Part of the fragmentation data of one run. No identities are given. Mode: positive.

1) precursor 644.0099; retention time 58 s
m/z 641.336 intensiteit 999; m/z 136.062 intensiteit 384; m/z 642.329 intensiteit 357; m/z 216.091 intensiteit 290; m/z 414.240 intensiteit 200; m/z 112.051 intensiteit 191;
m/z 155.082 intensiteit 191; m/z 254.106 intensiteit 173; m/z 127.039 intensiteit 171; m/z 164.109 intensiteit 162; m/z 187.108 intensiteit 162; m/z 97.028 intensiteit 159;
m/z 161.061 intensiteit 157; m/z 232.116 intensiteit 157

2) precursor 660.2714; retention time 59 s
m/z 246.133 intensiteit 999; m/z 97.028 intensiteit 177; m/z 200.130 intensiteit 134; m/z 228.124 intensiteit 111; m/z 152.057 intensiteit 100; m/z 378.173 intensiteit 97;
m/z 247.139 intensiteit 77; m/z 218.140 intensiteit 71; m/z 133.049 intensiteit 61; m/z 144.106 intensiteit 51; m/z 171.080 intensiteit 48; m/z 375.192 intensiteit 47;
m/z 393.185 intensiteit 41; m/z 251.127 intensiteit 35

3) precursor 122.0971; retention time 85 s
m/z 105.070 intensiteit 999; m/z 79.054 intensiteit 673; m/z 103.053 intensiteit 429; m/z 95.050 intensiteit 389; m/z 77.037 intensiteit 304; m/z 105.046 intensiteit 159;
m/z 106.072 intensiteit 135; m/z 104.059 intensiteit 93; m/z 94.049 intensiteit 57; m/z 78.042 intensiteit 51; m/z 99.947 intensiteit 49; m/z 91.056 intensiteit 45;
m/z 96.992 intensiteit 42; m/z 78.998 intensiteit 40

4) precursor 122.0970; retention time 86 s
m/z 105.069 intensiteit 999; m/z 103.054 intensiteit 911; m/z 77.038 intensiteit 757; m/z 79.055 intensiteit 446; m/z 95.051 intensiteit 250; m/z 106.070 intensiteit 138;
m/z 105.048 intensiteit 112; m/z 104.058 intensiteit 82; m/z 117.957 intensiteit 70; m/z 92.036 intensiteit 65; m/z 80.059 intensiteit 58; m/z 78.987 intensiteit 55;
m/z 84.085 intensiteit 55; m/z 85.902 intensiteit 55

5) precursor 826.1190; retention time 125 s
m/z 622.029 intensiteit 999; m/z 188.071 intensiteit 498; m/z 623.034 intensiteit 201; m/z 205.098 intensiteit 171; m/z 624.033 intensiteit 42

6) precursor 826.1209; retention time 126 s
m/z 622.030 intensiteit 999; m/z 188.072 intensiteit 281; m/z 623.035 intensiteit 113; m/z 205.099 intensiteit 85; m/z 189.074 intensiteit 52; m/z 146.060 intensiteit 49;
m/z 159.093 intensiteit 31

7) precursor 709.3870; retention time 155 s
m/z 709.389 intensiteit 999; m/z 120.081 intensiteit 700; m/z 635.853 intensiteit 628; m/z 217.130 intensiteit 563; m/z 245.128 intensiteit 555; m/z 636.347 intensiteit 464;
m/z 587.328 intensiteit 452; m/z 587.844 intensiteit 315; m/z 216.097 intensiteit 254; m/z 211.139 intensiteit 222; m/z 669.307 intensiteit 212; m/z 707.439 intensiteit 200;
m/z 562.316 intensiteit 190; m/z 143.118 intensiteit 186

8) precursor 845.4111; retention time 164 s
m/z 845.412 intensiteit 999; m/z 415.236 intensiteit 456; m/z 211.144 intensiteit 308; m/z 183.150 intensiteit 240; m/z 416.236 intensiteit 203; m/z 205.099 intensiteit 117;
m/z 185.166 intensiteit 99; m/z 612.789 intensiteit 79; m/z 318.187 intensiteit 79; m/z 102.053 intensiteit 78; m/z 743.863 intensiteit 75; m/z 188.069 intensiteit 73;
m/z 101.072 intensiteit 63; m/z 743.360 intensiteit 56

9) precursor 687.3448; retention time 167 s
m/z 120.082 intensiteit 999; m/z 219.151 intensiteit 768; m/z 247.147 intensiteit 572; m/z 217.135 intensiteit 300; m/z 227.102 intensiteit 237; m/z 129.105 intensiteit 229;
m/z 169.098 intensiteit 215; m/z 220.154 intensiteit 174; m/z 316.165 intensiteit 172; m/z 141.105 intensiteit 167; m/z 318.181 intensiteit 151; m/z 251.154 intensiteit 147;
m/z 401.244 intensiteit 131; m/z 136.075 intensiteit 126

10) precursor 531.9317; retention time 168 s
m/z 136.077 intensiteit 999; m/z 181.098 intensiteit 338; m/z 205.097 intensiteit 255; m/z 155.081 intensiteit 244; m/z 86.097 intensiteit 220; m/z 119.050 intensiteit 154;
m/z 206.094 intensiteit 133; m/z 200.144 intensiteit 125; m/z 410.244 intensiteit 116; m/z 221.138 intensiteit 113; m/z 448.225 intensiteit 113; m/z 110.073 intensiteit 108;
m/z 269.162 intensiteit 104; m/z 374.212 intensiteit 101

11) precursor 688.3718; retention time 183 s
m/z 437.201 intensiteit 999; m/z 169.135 intensiteit 976; m/z 116.072 intensiteit 719; m/z 409.213 intensiteit 541; m/z 438.206 intensiteit 470; m/z 338.134 intensiteit 458;
m/z 573.316 intensiteit 305; m/z 683.397 intensiteit 243; m/z 550.292 intensiteit 222; m/z 241.081 intensiteit 207; m/z 197.128 intensiteit 203; m/z 410.257 intensiteit 187;
m/z 339.141 intensiteit 174; m/z 522.290 intensiteit 165

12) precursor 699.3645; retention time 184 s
m/z 699.365 intensiteit 999; m/z 579.324 intensiteit 99; m/z 84.044 intensiteit 79; m/z 245.134 intensiteit 76; m/z 644.008 intensiteit 74; m/z 637.279 intensiteit 70;
m/z 394.207 intensiteit 67; m/z 687.306 intensiteit 67; m/z 230.118 intensiteit 66; m/z 120.087 intensiteit 65; m/z 452.549 intensiteit 61; m/z 291.119 intensiteit 60;
m/z 116.073 intensiteit 53; m/z 302.139 intensiteit 53

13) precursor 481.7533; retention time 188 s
m/z 120.080 intensiteit 999; m/z 245.132 intensiteit 369; m/z 223.111 intensiteit 227; m/z 326.173 intensiteit 214; m/z 217.136 intensiteit 209; m/z 473.226 intensiteit 204;
m/z 199.118 intensiteit 150; m/z 322.171 intensiteit 150; m/z 227.104 intensiteit 147; m/z 372.248 intensiteit 135; m/z 386.236 intensiteit 132; m/z 191.974 intensiteit 130;
m/z 247.143 intensiteit 127; m/z 352.159 intensiteit 127

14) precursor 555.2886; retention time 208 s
m/z 120.081 intensiteit 999; m/z 247.144 intensiteit 247; m/z 223.107 intensiteit 177; m/z 219.148 intensiteit 149; m/z 245.126 intensiteit 146; m/z 227.102 intensiteit 136;
m/z 415.241 intensiteit 121; m/z 471.227 intensiteit 121; m/z 397.208 intensiteit 73; m/z 226.128 intensiteit 70; m/z 316.163 intensiteit 69; m/z 326.177 intensiteit 69;
m/z 261.200 intensiteit 68; m/z 473.262 intensiteit 67

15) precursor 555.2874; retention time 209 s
m/z 120.081 intensiteit 999; m/z 223.108 intensiteit 309; m/z 219.149 intensiteit 304; m/z 326.170 intensiteit 240; m/z 245.130 intensiteit 182; m/z 473.233 intensiteit 156;
m/z 217.132 intensiteit 136; m/z 169.097 intensiteit 107; m/z 316.173 intensiteit 103; m/z 247.152 intensiteit 102; m/z 231.169 intensiteit 101; m/z 471.231 intensiteit 91;
m/z 199.107 intensiteit 89; m/z 121.083 intensiteit 85

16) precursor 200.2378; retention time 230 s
m/z 200.239 intensiteit 999; m/z 116.144 intensiteit 205; m/z 108.960 intensiteit 67; m/z 91.056 intensiteit 65; m/z 84.959 intensiteit 58; m/z 109.066 intensiteit 56;
m/z 119.942 intensiteit 52; m/z 114.947 intensiteit 51; m/z 96.940 intensiteit 47; m/z 102.968 intensiteit 46; m/z 144.092 intensiteit 46; m/z 120.951 intensiteit 45;
m/z 130.893 intensiteit 44; m/z 143.028 intensiteit 43

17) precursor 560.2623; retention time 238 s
m/z 560.262 intensiteit 999; m/z 554.244 intensiteit 21; m/z 557.239 intensiteit 18; m/z 460.518 intensiteit 17; m/z 370.994 intensiteit 17; m/z 208.002 intensiteit 15;
m/z 262.973 intensiteit 14; m/z 316.882 intensiteit 14; m/z 445.175 intensiteit 14; m/z 488.995 intensiteit 14; m/z 504.217 intensiteit 14; m/z 544.238 intensiteit 14;
m/z 212.097 intensiteit 13; m/z 422.306 intensiteit 13

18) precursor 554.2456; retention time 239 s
m/z 554.246 intensiteit 999; m/z 536.232 intensiteit 193; m/z 537.234 intensiteit 48; m/z 518.221 intensiteit 41; m/z 426.145 intensiteit 22; m/z 396.271 intensiteit 20;
m/z 120.987 intensiteit 19; m/z 470.072 intensiteit 17; m/z 133.969 intensiteit 16; m/z 309.172 intensiteit 16; m/z 538.252 intensiteit 16; m/z 96.008 intensiteit 16;
m/z 458.975 intensiteit 16; m/z 169.120 intensiteit 15

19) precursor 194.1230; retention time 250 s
m/z 135.044 intensiteit 999; m/z 107.049 intensiteit 485; m/z 136.047 intensiteit 151; m/z 140.954 intensiteit 137; m/z 109.080 intensiteit 117; m/z 135.156 intensiteit 115;
m/z 136.101 intensiteit 108; m/z 184.002 intensiteit 96; m/z 136.966 intensiteit 94; m/z 107.088 intensiteit 88; m/z 133.171 intensiteit 86; m/z 133.027 intensiteit 82;
m/z 150.968 intensiteit 80; m/z 177.130 intensiteit 80

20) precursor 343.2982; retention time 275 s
m/z 240.231 intensiteit 999; m/z 95.086 intensiteit 216; m/z 183.178 intensiteit 157; m/z 268.110 intensiteit 154; m/z 241.236 intensiteit 145; m/z 255.034 intensiteit 118;
m/z 200.928 intensiteit 111; m/z 251.970 intensiteit 111; m/z 341.174 intensiteit 109; m/z 212.982 intensiteit 104; m/z 98.984 intensiteit 102; m/z 146.066 intensiteit 100;
m/z 152.058 intensiteit 98; m/z 189.036 intensiteit 95

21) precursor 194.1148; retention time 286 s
m/z 135.046 intensiteit 999; m/z 107.049 intensiteit 247; m/z 170.916 intensiteit 116; m/z 139.956 intensiteit 75; m/z 84.958 intensiteit 70; m/z 188.925 intensiteit 69;
m/z 135.022 intensiteit 66; m/z 149.060 intensiteit 60; m/z 118.041 intensiteit 58; m/z 136.045 intensiteit 50; m/z 120.957 intensiteit 44; m/z 79.054 intensiteit 40;
m/z 147.050 intensiteit 35

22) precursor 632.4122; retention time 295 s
m/z 355.263 intensiteit 999; m/z 356.268 intensiteit 254; m/z 465.251 intensiteit 252; m/z 373.274 intensiteit 223; m/z 431.278 intensiteit 198; m/z 447.239 intensiteit 159;
m/z 466.255 intensiteit 89; m/z 374.278 intensiteit 51; m/z 483.264 intensiteit 50; m/z 245.154 intensiteit 45; m/z 432.277 intensiteit 44; m/z 448.251 intensiteit 42;
m/z 429.236 intensiteit 38; m/z 449.251 intensiteit 30

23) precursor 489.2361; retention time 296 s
m/z 453.259 intensiteit 999; m/z 465.251 intensiteit 993; m/z 447.242 intensiteit 862; m/z 431.276 intensiteit 723; m/z 433.240 intensiteit 627; m/z 80.950 intensiteit 518;
m/z 82.945 intensiteit 460; m/z 454.252 intensiteit 383; m/z 432.280 intensiteit 321; m/z 411.214 intensiteit 300; m/z 483.261 intensiteit 278; m/z 429.242 intensiteit 261;
m/z 435.240 intensiteit 250; m/z 135.082 intensiteit 163

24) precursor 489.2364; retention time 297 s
m/z 465.253 intensiteit 999; m/z 453.257 intensiteit 859; m/z 80.949 intensiteit 855; m/z 431.273 intensiteit 822; m/z 447.243 intensiteit 680; m/z 483.263 intensiteit 427;
m/z 432.285 intensiteit 341; m/z 454.262 intensiteit 305; m/z 456.241 intensiteit 279; m/z 429.231 intensiteit 273; m/z 433.243 intensiteit 225; m/z 82.945 intensiteit 213;
m/z 466.257 intensiteit 160; m/z 436.250 intensiteit 152

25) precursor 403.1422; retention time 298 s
m/z 373.096 intensiteit 999; m/z 388.118 intensiteit 164; m/z 403.137 intensiteit 164; m/z 374.101 intensiteit 151; m/z 358.214 intensiteit 136; m/z 355.080 intensiteit 130;
m/z 209.085 intensiteit 123; m/z 290.879 intensiteit 120; m/z 329.098 intensiteit 120; m/z 264.915 intensiteit 115; m/z 334.667 intensiteit 112; m/z 340.098 intensiteit 107;
m/z 279.210 intensiteit 102; m/z 259.029 intensiteit 99

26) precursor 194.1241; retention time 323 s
m/z 135.045 intensiteit 999; m/z 107.050 intensiteit 518; m/z 136.052 intensiteit 109; m/z 178.054 intensiteit 65; m/z 106.973 intensiteit 59; m/z 135.089 intensiteit 50;
m/z 136.935 intensiteit 50; m/z 105.068 intensiteit 45; m/z 110.981 intensiteit 42; m/z 168.924 intensiteit 40

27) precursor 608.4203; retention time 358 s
m/z 357.280 intensiteit 999; m/z 449.260 intensiteit 214; m/z 358.283 intensiteit 187; m/z 467.272 intensiteit 146; m/z 450.262 intensiteit 127; m/z 431.247 intensiteit 121;
m/z 215.178 intensiteit 84; m/z 359.289 intensiteit 65; m/z 221.157 intensiteit 58; m/z 412.272 intensiteit 55; m/z 468.274 intensiteit 52; m/z 403.263 intensiteit 45;
m/z 608.416 intensiteit 42; m/z 394.269 intensiteit 40

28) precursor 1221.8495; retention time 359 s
m/z 829.555 intensiteit 999; m/z 830.559 intensiteit 553; m/z 437.264 intensiteit 510; m/z 831.562 intensiteit 219; m/z 824.549 intensiteit 165; m/z 825.543 intensiteit 154;
m/z 438.271 intensiteit 143; m/z 827.539 intensiteit 69; m/z 832.563 intensiteit 57; m/z 823.532 intensiteit 49; m/z 435.248 intensiteit 35; m/z 828.545 intensiteit 35;
m/z 826.554 intensiteit 34

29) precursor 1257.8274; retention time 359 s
m/z 473.239 intensiteit 999; m/z 475.241 intensiteit 314; m/z 474.246 intensiteit 187; m/z 476.238 intensiteit 120; m/z 865.536 intensiteit 90; m/z 866.534 intensiteit 68;
m/z 867.562 intensiteit 35

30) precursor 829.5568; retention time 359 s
m/z 437.265 intensiteit 999; m/z 438.267 intensiteit 245; m/z 437.199 intensiteit 134; m/z 415.288 intensiteit 97; m/z 438.198 intensiteit 94; m/z 184.071 intensiteit 72;
m/z 357.279 intensiteit 56; m/z 829.564 intensiteit 44; m/z 435.246 intensiteit 39; m/z 455.276 intensiteit 37; m/z 439.280 intensiteit 32

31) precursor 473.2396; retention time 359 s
m/z 437.264 intensiteit 999; m/z 415.282 intensiteit 695; m/z 431.249 intensiteit 594; m/z 80.948 intensiteit 437; m/z 82.945 intensiteit 326; m/z 433.292 intensiteit 285;
m/z 449.240 intensiteit 216; m/z 467.262 intensiteit 191; m/z 395.247 intensiteit 165; m/z 438.266 intensiteit 150; m/z 447.241 intensiteit 150; m/z 322.134 intensiteit 133;
m/z 163.142 intensiteit 113; m/z 414.242 intensiteit 113

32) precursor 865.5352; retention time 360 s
m/z 473.242 intensiteit 999; m/z 437.263 intensiteit 469; m/z 475.237 intensiteit 407; m/z 474.246 intensiteit 352; m/z 476.246 intensiteit 153; m/z 80.950 intensiteit 129;
m/z 82.944 intensiteit 96; m/z 495.221 intensiteit 87; m/z 415.291 intensiteit 68; m/z 429.720 intensiteit 52; m/z 802.976 intensiteit 52; m/z 358.275 intensiteit 50;
m/z 628.876 intensiteit 47; m/z 477.235 intensiteit 44

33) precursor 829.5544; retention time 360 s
m/z 437.264 intensiteit 999; m/z 438.267 intensiteit 409; m/z 437.194 intensiteit 281; m/z 184.073 intensiteit 151; m/z 439.265 intensiteit 83; m/z 440.273 intensiteit 78;
m/z 437.018 intensiteit 71; m/z 435.248 intensiteit 55; m/z 438.198 intensiteit 38; m/z 433.229 intensiteit 34

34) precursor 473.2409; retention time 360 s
m/z 437.267 intensiteit 999; m/z 80.948 intensiteit 880; m/z 415.285 intensiteit 559; m/z 431.245 intensiteit 468; m/z 140.068 intensiteit 273; m/z 449.259 intensiteit 248;
m/z 416.290 intensiteit 182; m/z 432.259 intensiteit 162; m/z 358.286 intensiteit 159; m/z 413.234 intensiteit 152; m/z 307.119 intensiteit 149; m/z 434.228 intensiteit 147;
m/z 422.241 intensiteit 134; m/z 429.248 intensiteit 134

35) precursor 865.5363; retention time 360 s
m/z 473.241 intensiteit 999; m/z 475.240 intensiteit 566; m/z 437.267 intensiteit 464; m/z 474.240 intensiteit 380; m/z 476.244 intensiteit 99; m/z 547.241 intensiteit 72;
m/z 824.549 intensiteit 71; m/z 415.291 intensiteit 62; m/z 457.306 intensiteit 58; m/z 192.078 intensiteit 52; m/z 469.143 intensiteit 51; m/z 678.887 intensiteit 50;
m/z 745.675 intensiteit 49; m/z 80.947 intensiteit 48

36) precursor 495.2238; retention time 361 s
m/z 437.264 intensiteit 999; m/z 438.268 intensiteit 218; m/z 435.300 intensiteit 83; m/z 441.224 intensiteit 71; m/z 105.044 intensiteit 68; m/z 161.015 intensiteit 68;
m/z 434.290 intensiteit 64; m/z 198.123 intensiteit 60; m/z 431.133 intensiteit 58; m/z 445.243 intensiteit 58; m/z 166.943 intensiteit 57; m/z 215.173 intensiteit 53;
m/z 371.139 intensiteit 53; m/z 432.212 intensiteit 53

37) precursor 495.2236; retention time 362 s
m/z 437.264 intensiteit 999; m/z 438.261 intensiteit 152; m/z 267.219 intensiteit 127; m/z 453.242 intensiteit 108; m/z 433.244 intensiteit 93; m/z 90.979 intensiteit 72;
m/z 410.748 intensiteit 70; m/z 179.110 intensiteit 68; m/z 207.096 intensiteit 64; m/z 323.170 intensiteit 64; m/z 415.276 intensiteit 64; m/z 196.139 intensiteit 62;
m/z 288.925 intensiteit 62; m/z 357.286 intensiteit 51

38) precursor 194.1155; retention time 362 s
m/z 135.045 intensiteit 999; m/z 107.049 intensiteit 621; m/z 136.046 intensiteit 146; m/z 105.067 intensiteit 72; m/z 79.055 intensiteit 66; m/z 83.058 intensiteit 58;
m/z 135.988 intensiteit 56; m/z 135.001 intensiteit 39; m/z 134.932 intensiteit 35

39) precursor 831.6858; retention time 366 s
m/z 184.074 intensiteit 999; m/z 352.913 intensiteit 193; m/z 86.096 intensiteit 147; m/z 158.964 intensiteit 147; m/z 632.156 intensiteit 136; m/z 304.911 intensiteit 131;
m/z 128.955 intensiteit 125; m/z 499.438 intensiteit 125; m/z 372.897 intensiteit 116; m/z 513.275 intensiteit 116; m/z 185.080 intensiteit 109; m/z 234.986 intensiteit 106;
m/z 226.948 intensiteit 104; m/z 178.004 intensiteit 102

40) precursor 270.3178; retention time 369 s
m/z 270.318 intensiteit 999; m/z 186.221 intensiteit 360; m/z 184.211 intensiteit 139; m/z 164.938 intensiteit 103; m/z 102.129 intensiteit 85; m/z 259.102 intensiteit 72;
m/z 179.106 intensiteit 70; m/z 128.946 intensiteit 39

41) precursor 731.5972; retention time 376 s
m/z 184.074 intensiteit 999; m/z 185.080 intensiteit 126; m/z 226.950 intensiteit 125; m/z 90.978 intensiteit 119; m/z 729.583 intensiteit 109; m/z 472.956 intensiteit 91;
m/z 200.954 intensiteit 90; m/z 124.998 intensiteit 89; m/z 394.076 intensiteit 86; m/z 320.859 intensiteit 85; m/z 158.967 intensiteit 76; m/z 98.981 intensiteit 72;
m/z 186.078 intensiteit 72; m/z 556.706 intensiteit 71

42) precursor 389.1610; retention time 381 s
m/z 229.035 intensiteit 999; m/z 247.042 intensiteit 756; m/z 287.057 intensiteit 704; m/z 323.079 intensiteit 360; m/z 211.023 intensiteit 257; m/z 288.058 intensiteit 221;
m/z 305.067 intensiteit 221; m/z 91.054 intensiteit 163; m/z 128.953 intensiteit 133; m/z 230.039 intensiteit 129; m/z 306.070 intensiteit 127; m/z 272.022 intensiteit 107;
m/z 212.032 intensiteit 100; m/z 184.886 intensiteit 92

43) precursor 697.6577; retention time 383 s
m/z 360.327 intensiteit 999; m/z 184.073 intensiteit 370; m/z 361.334 intensiteit 322; m/z 226.951 intensiteit 249; m/z 200.950 intensiteit 224; m/z 352.910 intensiteit 138;
m/z 558.477 intensiteit 138; m/z 125.000 intensiteit 123; m/z 276.964 intensiteit 121; m/z 443.814 intensiteit 116; m/z 90.974 intensiteit 113; m/z 297.066 intensiteit 111;
m/z 362.926 intensiteit 111; m/z 361.227 intensiteit 108

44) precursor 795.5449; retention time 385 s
m/z 795.543 intensiteit 999; m/z 184.073 intensiteit 354; m/z 264.931 intensiteit 286; m/z 556.866 intensiteit 140; m/z 738.555 intensiteit 135; m/z 354.893 intensiteit 125;
m/z 468.887 intensiteit 120; m/z 368.884 intensiteit 109; m/z 511.754 intensiteit 109; m/z 388.772 intensiteit 107; m/z 462.202 intensiteit 107; m/z 344.902 intensiteit 104;
m/z 667.484 intensiteit 104; m/z 200.953 intensiteit 101

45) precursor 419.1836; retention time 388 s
m/z 419.179 intensiteit 999; m/z 146.984 intensiteit 333; m/z 80.949 intensiteit 234; m/z 90.978 intensiteit 180; m/z 221.059 intensiteit 139; m/z 293.148 intensiteit 118;
m/z 331.080 intensiteit 111; m/z 402.320 intensiteit 111; m/z 197.136 intensiteit 106; m/z 128.954 intensiteit 99; m/z 149.020 intensiteit 95; m/z 321.137 intensiteit 90;
m/z 97.100 intensiteit 88; m/z 142.978 intensiteit 79

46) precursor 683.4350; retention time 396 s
m/z 683.436 intensiteit 999; m/z 293.316 intensiteit 90; m/z 178.007 intensiteit 80; m/z 80.949 intensiteit 77; m/z 264.272 intensiteit 76; m/z 597.312 intensiteit 71;
m/z 643.383 intensiteit 62; m/z 615.428 intensiteit 59; m/z 612.376 intensiteit 57; m/z 280.127 intensiteit 51; m/z 480.822 intensiteit 51; m/z 352.911 intensiteit 49;
m/z 386.978 intensiteit 48; m/z 392.287 intensiteit 46

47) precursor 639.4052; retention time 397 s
m/z 639.408 intensiteit 999; m/z 200.950 intensiteit 195; m/z 264.271 intensiteit 193; m/z 90.981 intensiteit 76; m/z 130.067 intensiteit 73; m/z 336.922 intensiteit 65;
m/z 543.494 intensiteit 65; m/z 247.117 intensiteit 58; m/z 436.889 intensiteit 58; m/z 300.968 intensiteit 57; m/z 388.824 intensiteit 57; m/z 520.129 intensiteit 55;
m/z 308.960 intensiteit 54; m/z 370.949 intensiteit 54

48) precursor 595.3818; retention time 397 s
m/z 595.380 intensiteit 999; m/z 184.892 intensiteit 335; m/z 252.881 intensiteit 237; m/z 158.965 intensiteit 131; m/z 398.989 intensiteit 81; m/z 466.232 intensiteit 75;
m/z 313.350 intensiteit 72; m/z 592.362 intensiteit 72; m/z 126.064 intensiteit 66; m/z 149.079 intensiteit 66; m/z 318.868 intensiteit 62; m/z 398.323 intensiteit 59;
m/z 488.797 intensiteit 59; m/z 593.316 intensiteit 59

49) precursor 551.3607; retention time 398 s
m/z 551.358 intensiteit 999; m/z 184.887 intensiteit 250; m/z 90.979 intensiteit 153; m/z 199.095 intensiteit 111; m/z 368.981 intensiteit 111; m/z 465.252 intensiteit 97;
m/z 363.196 intensiteit 92; m/z 82.064 intensiteit 88; m/z 165.052 intensiteit 88; m/z 549.385 intensiteit 72; m/z 418.892 intensiteit 63; m/z 346.796 intensiteit 61;
m/z 264.270 intensiteit 59; m/z 200.955 intensiteit 57

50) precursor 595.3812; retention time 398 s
m/z 595.378 intensiteit 999; m/z 200.950 intensiteit 337; m/z 184.890 intensiteit 277; m/z 312.332 intensiteit 237; m/z 156.074 intensiteit 109; m/z 592.419 intensiteit 104;
m/z 320.868 intensiteit 100; m/z 282.840 intensiteit 95; m/z 561.373 intensiteit 93; m/z 158.967 intensiteit 92; m/z 290.844 intensiteit 92; m/z 321.161 intensiteit 86;
m/z 185.889 intensiteit 85; m/z 90.978 intensiteit 76

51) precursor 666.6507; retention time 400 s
m/z 264.268 intensiteit 999; m/z 282.276 intensiteit 252; m/z 252.270 intensiteit 198; m/z 630.618 intensiteit 168; m/z 664.467 intensiteit 120; m/z 265.273 intensiteit 113;
m/z 377.246 intensiteit 102; m/z 622.445 intensiteit 99; m/z 663.458 intensiteit 99; m/z 200.950 intensiteit 97; m/z 96.090 intensiteit 90; m/z 223.192 intensiteit 81;
m/z 362.926 intensiteit 79; m/z 256.894 intensiteit 77

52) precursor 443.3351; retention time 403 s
m/z 443.333 intensiteit 999; m/z 128.955 intensiteit 210; m/z 292.871 intensiteit 79; m/z 242.848 intensiteit 74; m/z 267.203 intensiteit 71; m/z 441.320 intensiteit 69;
m/z 431.193 intensiteit 68; m/z 190.096 intensiteit 66; m/z 403.300 intensiteit 66; m/z 344.864 intensiteit 65; m/z 441.182 intensiteit 65; m/z 97.066 intensiteit 63;
m/z 441.423 intensiteit 59; m/z 218.073 intensiteit 54

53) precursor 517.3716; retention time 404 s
m/z 517.368 intensiteit 999; m/z 128.952 intensiteit 146; m/z 486.363 intensiteit 83; m/z 122.985 intensiteit 75; m/z 244.212 intensiteit 64; m/z 307.224 intensiteit 64;
m/z 271.200 intensiteit 61; m/z 339.198 intensiteit 61; m/z 191.136 intensiteit 54; m/z 264.926 intensiteit 54; m/z 378.260 intensiteit 54; m/z 409.168 intensiteit 51;
m/z 315.192 intensiteit 49; m/z 224.885 intensiteit 47

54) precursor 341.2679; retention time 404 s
m/z 304.302 intensiteit 999; m/z 86.060 intensiteit 886; m/z 161.103 intensiteit 816; m/z 111.080 intensiteit 760; m/z 206.204 intensiteit 746; m/z 269.272 intensiteit 703;
m/z 321.022 intensiteit 661; m/z 97.103 intensiteit 619; m/z 83.087 intensiteit 577; m/z 321.333 intensiteit 563; m/z 184.070 intensiteit 521; m/z 297.291 intensiteit 521;
m/z 108.091 intensiteit 507; m/z 339.282 intensiteit 492

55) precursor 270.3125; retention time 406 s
m/z 270.315 intensiteit 999; m/z 186.223 intensiteit 187; m/z 254.246 intensiteit 56; m/z 245.063 intensiteit 51; m/z 212.987 intensiteit 49; m/z 124.084 intensiteit 28;
m/z 86.061 intensiteit 26

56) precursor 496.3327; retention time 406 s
m/z 158.965 intensiteit 999; m/z 90.978 intensiteit 252; m/z 83.062 intensiteit 191; m/z 226.952 intensiteit 186; m/z 226.875 intensiteit 80; m/z 494.248 intensiteit 70;
m/z 302.808 intensiteit 68; m/z 452.328 intensiteit 58; m/z 200.960 intensiteit 50; m/z 453.145 intensiteit 48; m/z 449.270 intensiteit 46; m/z 147.051 intensiteit 42;
m/z 494.387 intensiteit 41; m/z 184.888 intensiteit 40

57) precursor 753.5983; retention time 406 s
m/z 184.074 intensiteit 999; m/z 570.519 intensiteit 642; m/z 695.518 intensiteit 485; m/z 571.528 intensiteit 345; m/z 694.507 intensiteit 267; m/z 226.952 intensiteit 174;
m/z 86.098 intensiteit 166; m/z 751.506 intensiteit 157; m/z 688.622 intensiteit 141; m/z 264.275 intensiteit 138; m/z 146.982 intensiteit 136; m/z 495.294 intensiteit 127;
m/z 185.081 intensiteit 124; m/z 572.546 intensiteit 124

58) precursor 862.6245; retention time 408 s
m/z 184.074 intensiteit 999; m/z 264.269 intensiteit 520; m/z 520.507 intensiteit 296; m/z 320.871 intensiteit 267; m/z 388.859 intensiteit 203; m/z 265.276 intensiteit 186;
m/z 186.072 intensiteit 184; m/z 666.481 intensiteit 174; m/z 200.949 intensiteit 161; m/z 456.834 intensiteit 155; m/z 502.504 intensiteit 150; m/z 542.484 intensiteit 150;
m/z 282.278 intensiteit 146; m/z 791.224 intensiteit 142

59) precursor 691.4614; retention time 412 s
m/z 691.461 intensiteit 999; m/z 688.625 intensiteit 762; m/z 226.952 intensiteit 676; m/z 216.924 intensiteit 336; m/z 689.627 intensiteit 212; m/z 158.965 intensiteit 190;
m/z 200.961 intensiteit 183; m/z 184.076 intensiteit 161; m/z 419.191 intensiteit 144; m/z 90.976 intensiteit 124; m/z 352.802 intensiteit 122; m/z 607.134 intensiteit 117;
m/z 383.314 intensiteit 110; m/z 172.115 intensiteit 108

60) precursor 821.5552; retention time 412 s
m/z 184.074 intensiteit 999; m/z 821.556 intensiteit 494; m/z 766.577 intensiteit 203; m/z 216.918 intensiteit 115; m/z 185.075 intensiteit 108; m/z 642.569 intensiteit 108;
m/z 767.584 intensiteit 102; m/z 572.541 intensiteit 101; m/z 643.580 intensiteit 91; m/z 694.518 intensiteit 67; m/z 310.923 intensiteit 64; m/z 90.979 intensiteit 63;
m/z 753.602 intensiteit 59; m/z 688.619 intensiteit 58

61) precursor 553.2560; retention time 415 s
m/z 553.255 intensiteit 999; m/z 550.632 intensiteit 229; m/z 419.182 intensiteit 103; m/z 226.955 intensiteit 42; m/z 90.976 intensiteit 38; m/z 216.929 intensiteit 36;
m/z 525.282 intensiteit 35; m/z 284.833 intensiteit 34; m/z 292.923 intensiteit 30; m/z 551.619 intensiteit 28; m/z 303.878 intensiteit 28; m/z 336.367 intensiteit 28;
m/z 82.945 intensiteit 27; m/z 130.111 intensiteit 27

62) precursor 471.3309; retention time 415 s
m/z 471.332 intensiteit 999; m/z 200.950 intensiteit 595; m/z 128.953 intensiteit 145; m/z 186.916 intensiteit 112; m/z 213.245 intensiteit 110; m/z 141.066 intensiteit 90;
m/z 129.958 intensiteit 88; m/z 310.315 intensiteit 84; m/z 240.232 intensiteit 79; m/z 269.074 intensiteit 79; m/z 469.317 intensiteit 77; m/z 270.972 intensiteit 69;
m/z 339.157 intensiteit 69; m/z 405.203 intensiteit 67

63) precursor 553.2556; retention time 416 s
m/z 553.259 intensiteit 999; m/z 419.184 intensiteit 111; m/z 550.629 intensiteit 56; m/z 157.064 intensiteit 41; m/z 90.975 intensiteit 30; m/z 226.953 intensiteit 26;
m/z 420.180 intensiteit 25; m/z 551.630 intensiteit 25; m/z 208.087 intensiteit 24; m/z 437.267 intensiteit 22; m/z 200.953 intensiteit 21; m/z 423.240 intensiteit 19;
m/z 284.777 intensiteit 18; m/z 237.008 intensiteit 17

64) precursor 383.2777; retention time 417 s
m/z 383.276 intensiteit 999; m/z 315.207 intensiteit 159; m/z 87.049 intensiteit 137; m/z 108.081 intensiteit 129; m/z 323.145 intensiteit 114; m/z 163.149 intensiteit 111;
m/z 288.151 intensiteit 91; m/z 244.847 intensiteit 76; m/z 358.171 intensiteit 76; m/z 357.309 intensiteit 53

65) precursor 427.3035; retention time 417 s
m/z 427.304 intensiteit 999; m/z 90.977 intensiteit 618; m/z 158.964 intensiteit 595; m/z 226.952 intensiteit 143; m/z 184.891 intensiteit 91; m/z 177.092 intensiteit 48;
m/z 185.197 intensiteit 48; m/z 151.026 intensiteit 47; m/z 385.229 intensiteit 44; m/z 159.969 intensiteit 42; m/z 182.013 intensiteit 38; m/z 425.298 intensiteit 37;
m/z 263.239 intensiteit 34; m/z 169.031 intensiteit 29

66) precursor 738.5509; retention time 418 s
m/z 738.548 intensiteit 999; m/z 735.523 intensiteit 26; m/z 559.483 intensiteit 26; m/z 578.515 intensiteit 22; m/z 336.927 intensiteit 20; m/z 164.010 intensiteit 18;
m/z 735.474 intensiteit 17; m/z 415.221 intensiteit 16; m/z 680.492 intensiteit 15; m/z 477.255 intensiteit 14; m/z 736.637 intensiteit 13; m/z 556.496 intensiteit 13;
m/z 691.504 intensiteit 12; m/z 697.481 intensiteit 11

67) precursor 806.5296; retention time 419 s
m/z 184.074 intensiteit 999; m/z 738.553 intensiteit 163; m/z 739.553 intensiteit 110; m/z 226.952 intensiteit 89; m/z 185.080 intensiteit 65; m/z 362.924 intensiteit 38;
m/z 804.662 intensiteit 35; m/z 404.911 intensiteit 32

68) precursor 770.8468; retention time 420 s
m/z 226.951 intensiteit 999; m/z 184.073 intensiteit 171; m/z 430.919 intensiteit 117; m/z 362.925 intensiteit 111; m/z 158.966 intensiteit 98; m/z 200.948 intensiteit 63;
m/z 586.525 intensiteit 63; m/z 123.116 intensiteit 60; m/z 710.492 intensiteit 51; m/z 377.250 intensiteit 47; m/z 164.008 intensiteit 44; m/z 258.907 intensiteit 40;
m/z 563.482 intensiteit 37; m/z 431.917 intensiteit 36

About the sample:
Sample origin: Prevotella bivia
MS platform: maXis
Study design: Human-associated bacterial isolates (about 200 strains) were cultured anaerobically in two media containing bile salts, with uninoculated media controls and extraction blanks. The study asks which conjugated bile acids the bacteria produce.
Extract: methanol
Method: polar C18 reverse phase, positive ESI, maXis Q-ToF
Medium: fecal culture medium with bile salts
Material: bacterial culture
Time: 72 h anaerobic incubation
Strain: Prevotella bivia DNF00650
Study: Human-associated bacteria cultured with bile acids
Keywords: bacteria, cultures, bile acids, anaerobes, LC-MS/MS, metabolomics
